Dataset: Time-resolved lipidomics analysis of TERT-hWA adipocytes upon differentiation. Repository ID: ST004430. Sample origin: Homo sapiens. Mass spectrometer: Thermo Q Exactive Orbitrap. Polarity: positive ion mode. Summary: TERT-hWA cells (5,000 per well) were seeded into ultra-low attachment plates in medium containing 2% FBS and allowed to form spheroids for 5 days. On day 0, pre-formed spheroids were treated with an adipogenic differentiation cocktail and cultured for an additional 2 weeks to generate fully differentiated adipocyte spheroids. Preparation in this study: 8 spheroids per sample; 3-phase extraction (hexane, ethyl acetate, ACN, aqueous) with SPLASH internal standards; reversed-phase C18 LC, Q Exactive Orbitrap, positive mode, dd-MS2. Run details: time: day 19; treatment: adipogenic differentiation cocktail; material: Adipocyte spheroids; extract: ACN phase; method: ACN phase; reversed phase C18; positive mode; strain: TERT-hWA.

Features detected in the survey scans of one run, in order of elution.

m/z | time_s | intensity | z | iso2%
510.858 | 1970 | 7.9e4 | - | -
578.846 | 1970 | 6.2e4 | - | -
646.833 | 1970 | 5.7e4 | - | -
714.821 | 1970 | 4.3e4 | - | -
314.098 | 1970 | 4.3e4 | - | -
782.809 | 1970 | 3.8e4 | - | -
252.160 | 1970 | 3.6e4 | - | -
285.049 | 1970 | 2.9e4 | - | -
588.821 | 1970 | 2.9e4 | - | -
850.798 | 1970 | 2.8e4 | - | -
580.841 | 1970 | 2.3e4 | - | -
648.828 | 1970 | 2.2e4 | - | -
986.775 | 1970 | 2.1e4 | - | -
306.895 | 1973 | 9.2e4 | - | -
442.871 | 1973 | 8.7e4 | - | -
374.883 | 1973 | 6.6e4 | - | -
308.891 | 1973 | 4.0e4 | - | -
444.866 | 1973 | 3.6e4 | - | -
512.853 | 1973 | 3.0e4 | - | -
376.878 | 1973 | 2.6e4 | - | -
720.778 | 1973 | 1.7e4 | - | -
477.910 | 1973 | 1.7e4 | - | -
478.905 | 1973 | 1.5e4 | - | -
410.917 | 1973 | 1.4e4 | - | -
266.102 | 1976 | 2.6e4 | - | -
630.807 | 1976 | 2.5e4 | - | -
754.814 | 1976 | 2.1e4 | - | -
409.922 | 1976 | 1.9e4 | - | -
274.943 | 1976 | 1.9e4 | - | -
644.834 | 1976 | 1.8e4 | - | -
834.766 | 1976 | 1.8e4 | - | -
822.800 | 1976 | 1.8e4 | - | -
371.886 | 1976 | 1.7e4 | - | -
439.874 | 1976 | 1.6e4 | - | -
712.822 | 1976 | 1.3e4 | - | -
272.945 | 1979 | 1.1e5 | - | -
618.840 | 1979 | 3.4e4 | - | -
448.827 | 1979 | 3.2e4 | - | -
782.766 | 1979 | 2.8e4 | - | -
516.815 | 1979 | 2.6e4 | - | -
850.753 | 1979 | 2.6e4 | - | -
698.793 | 1979 | 2.5e4 | - | -
686.827 | 1979 | 2.5e4 | - | -
584.803 | 1979 | 2.3e4 | - | -
766.780 | 1979 | 2.1e4 | - | -
652.790 | 1979 | 1.9e4 | - | -
576.846 | 1979 | 1.9e4 | - | -
918.740 | 1979 | 1.8e4 | - | -
505.863 | 1979 | 1.8e4 | - | -
890.787 | 1979 | 1.6e4 | - | -
838.780 | 1979 | 1.4e4 | - | -
534.868 | 1979 | 1.3e4 | - | -
267.232 | 1979 | 1.1e4 | - | -
268.097 | 1979 | 1.1e4 | - | -
398.892 | 1979 | 1.1e4 | - | -
578.804 | 1981 | 6.1e4 | - | -
646.792 | 1981 | 4.6e4 | - | -
550.852 | 1981 | 4.5e4 | - | -
482.865 | 1981 | 4.2e4 | - | -
494.831 | 1981 | 3.8e4 | - | -
714.779 | 1981 | 3.6e4 | - | -
628.861 | 1981 | 3.3e4 | - | -
562.819 | 1981 | 3.2e4 | - | -
696.848 | 1981 | 2.4e4 | - | -
770.794 | 1981 | 1.6e4 | - | -
450.824 | 1981 | 1.3e4 | - | -
369.887 | 1981 | 1.2e4 | - | -
454.784 | 1981 | 1.2e4 | - | -
718.779 | 1981 | 1.2e4 | - | -
330.904 | 1981 | 1.1e4 | - | -
314.848 | 1981 | 9.5e3 | - | -
510.816 | 1984 | 7.8e4 | - | -
414.878 | 1984 | 5.1e4 | - | -
488.821 | 1984 | 2.0e4 | - | -
652.749 | 1984 | 1.9e4 | - | -
720.737 | 1984 | 1.6e4 | - | -
526.790 | 1984 | 1.6e4 | - | -
302.892 | 1984 | 1.5e4 | - | -
760.769 | 1984 | 1.2e4 | - | -
636.764 | 1984 | 1.2e4 | - | -
377.842 | 1984 | 1.0e4 | - | -
346.890 | 1987 | 5.8e4 | 1 | 15
380.840 | 1987 | 2.7e4 | - | -
312.852 | 1987 | 2.2e4 | - | -
458.802 | 1987 | 1.7e4 | - | -
692.782 | 1987 | 1.4e4 | - | -
776.751 | 1987 | 1.2e4 | - | -
376.836 | 1987 | 1.2e4 | - | -
650.791 | 1987 | 1.2e4 | - | -
574.733 | 1987 | 1.1e4 | - | -
280.899 | 1987 | 1.0e4 | - | -
453.862 | 1987 | 9.2e3 | - | -
844.737 | 1987 | 8.3e3 | - | -
390.814 | 1989 | 1.9e4 | - | -
496.828 | 1989 | 1.5e4 | - | -
470.892 | 1989 | 1.4e4 | - | -
544.833 | 1989 | 1.3e4 | - | -
538.879 | 1989 | 1.2e4 | - | -
522.772 | 1989 | 9.4e3 | - | -
404.849 | 1992 | 1.3e4 | - | -
285.891 | 1992 | 1.2e4 | - | -
278.902 | 1995 | 6.3e4 | - | -
270.972 | 1995 | 2.7e4 | - | -
386.796 | 1995 | 1.7e4 | - | -
251.941 | 1995 | 8.6e3 | - | -
352.846 | 1998 | 4.4e4 | - | -
420.834 | 1998 | 2.7e4 | - | -
309.855 | 1998 | 1.1e4 | - | -
354.843 | 1998 | 9.6e3 | - | -
618.777 | 1998 | 9.5e3 | - | -
302.161 | 1998 | 8.3e3 | - | -
476.848 | 2000 | 1.7e4 | - | -
472.796 | 2000 | 1.5e4 | - | -
334.916 | 2000 | 1.5e4 | - | -
408.861 | 2000 | 1.2e4 | - | -
428.798 | 2000 | 1.1e4 | - | -
404.808 | 2000 | 9.7e3 | - | -
342.229 | 2000 | 9.7e3 | - | -
398.813 | 2000 | 9.4e3 | - | -
330.864 | 2003 | 3.1e4 | - | -
310.202 | 2003 | 8.5e3 | - | -
420.902 | 2003 | 8.0e3 | - | -
283.867 | 2006 | 1.1e4 | - | -
282.208 | 2006 | 8.5e3 | - | -
646.730 | 2009 | 1.3e4 | - | -
704.649 | 2009 | 1.1e4 | - | -
351.855 | 2009 | 1.1e4 | - | -
482.803 | 2009 | 1.0e4 | - | -
636.705 | 2009 | 9.9e3 | - | -
622.739 | 2011 | 1.5e4 | - | -
258.930 | 2011 | 1.3e4 | - | -
638.703 | 2011 | 1.3e4 | - | -
624.733 | 2011 | 1.1e4 | - | -
338.254 | 2011 | 1.0e4 | - | -
256.088 | 2011 | 9.3e3 | - | -
381.900 | 2011 | 9.0e3 | - | -
442.884 | 2011 | 8.9e3 | - | -
418.245 | 2011 | 7.7e3 | - | -
378.214 | 2014 | 1.1e4 | - | -
612.824 | 2014 | 1.0e4 | - | -
356.244 | 2014 | 1.0e4 | - | -
341.862 | 2014 | 1.0e4 | - | -
338.218 | 2014 | 8.1e3 | - | -
296.187 | 2014 | 7.0e3 | - | -
496.770 | 2017 | 1.5e4 | - | -
376.821 | 2017 | 9.7e3 | - | -
330.020 | 2017 | 8.1e3 | - | -
525.865 | 2020 | 1.7e4 | - | -
370.819 | 2020 | 1.2e4 | - | -
714.719 | 2020 | 9.0e3 | - | -
348.837 | 2020 | 8.2e3 | - | -
380.265 | 2020 | 8.0e3 | - | -
726.632 | 2022 | 1.3e4 | - | -
329.889 | 2022 | 1.2e4 | - | -
356.849 | 2022 | 1.1e4 | - | -
334.260 | 2022 | 8.6e3 | - | -
414.776 | 2022 | 7.9e3 | - | -
433.820 | 2025 | 1.3e4 | - | -
446.766 | 2025 | 1.2e4 | - | -
421.318 | 2025 | 1.1e4 | - | -
702.744 | 2025 | 9.8e3 | - | -
274.238 | 2025 | 9.4e3 | - | -
399.928 | 2025 | 8.5e3 | - | -
566.771 | 2028 | 1.7e4 | - | -
498.783 | 2028 | 1.5e4 | - | -
372.239 | 2028 | 1.0e4 | - | -
282.171 | 2028 | 9.7e3 | - | -
656.747 | 2028 | 8.8e3 | - | -
453.862 | 2028 | 8.5e3 | - | -
260.223 | 2028 | 7.9e3 | - | -
439.830 | 2031 | 1.4e4 | - | -
257.933 | 2031 | 1.4e4 | - | -
556.708 | 2031 | 1.2e4 | - | -
298.202 | 2031 | 1.1e4 | - | -
526.767 | 2031 | 1.1e4 | - | -
409.850 | 2031 | 9.0e3 | - | -
480.842 | 2031 | 8.2e3 | - | -
508.740 | 2031 | 8.1e3 | - | -
279.033 | 2033 | 1.6e4 | - | -
416.908 | 2033 | 1.3e4 | - | -
347.966 | 2033 | 1.2e4 | - | -
315.273 | 2033 | 1.2e4 | - | -
388.235 | 2033 | 1.0e4 | - | -
512.741 | 2033 | 8.0e3 | - | -
360.906 | 2036 | 1.2e4 | - | -
278.197 | 2036 | 7.9e3 | - | -
315.909 | 2039 | 1.4e4 | - | -
634.757 | 2039 | 1.2e4 | - | -
578.691 | 2039 | 1.1e4 | - | -
329.325 | 2039 | 8.7e3 | - | -
455.803 | 2039 | 8.2e3 | - | -
550.788 | 2041 | 1.0e4 | - | -
338.254 | 2041 | 8.7e3 | - | -
342.964 | 2044 | 1.3e4 | - | -
660.685 | 2044 | 9.8e3 | - | -
257.212 | 2047 | 1.2e4 | - | -
368.265 | 2047 | 1.1e4 | - | -
325.897 | 2047 | 1.1e4 | - | -
255.945 | 2047 | 9.0e3 | - | -
526.729 | 2050 | 1.0e4 | - | -
